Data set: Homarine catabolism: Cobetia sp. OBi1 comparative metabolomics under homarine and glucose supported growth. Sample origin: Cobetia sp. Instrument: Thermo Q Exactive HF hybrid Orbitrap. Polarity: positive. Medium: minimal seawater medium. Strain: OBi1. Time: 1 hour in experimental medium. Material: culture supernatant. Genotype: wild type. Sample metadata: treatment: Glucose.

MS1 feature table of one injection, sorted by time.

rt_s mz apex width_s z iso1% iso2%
663 151.062 6.7e4 13 - - -
663 160.074 4.6e4 16 - - -
663 89.072 3.7e4 281 - - -
663 65.027 2.9e4 14 - - -
664 70.066 1.6e5 39 - - -
664 136.062 2.8e4 21 - - -
664 149.082 2.4e4 77 - - -
664 126.103 2.4e4 50 - - -
664 76.076 1.8e4 12 - - -
664 250.178 1.8e4 7 - - -
665 217.130 6.9e4 17 - - -
665 144.102 2.0e4 41 - - -
665 230.085 1.8e4 11 - - -
667 268.061 2.5e4 21 - - -
667 140.038 2.3e4 46 - - -
667 142.080 2.3e4 43 - - -
667 354.051 2.1e4 68 - - -
667 251.985 2.1e4 103 - - -
667 124.100 1.8e4 41 - - -
667 340.268 1.8e4 9 - - -
668 340.084 7.4e4 347 - - -
668 84.081 3.3e4 59 - - -
668 142.123 3.3e4 127 - - -
668 371.093 1.7e4 38 - - -
668 118.087 1.5e5 55 - - -
668 115.123 1.2e5 134 - - -
668 386.160 7.1e4 16 - - -
668 294.952 4.8e4 90 - - -
668 122.027 2.2e4 74 - - -
668 216.114 2.1e4 68 - - -
668 246.243 2.0e4 45 - - -
669 106.050 1.0e5 24 - - -
669 150.065 3.8e4 16 - - -
669 252.083 2.3e4 17 - - -
669 137.071 2.2e4 33 - - -
670 192.025 1.4e5 19 - - -
670 97.065 2.0e4 47 - - -
670 141.114 1.9e4 58 - - -
671 226.038 1.1e5 17 - - -
671 398.041 4.0e4 18 - - -
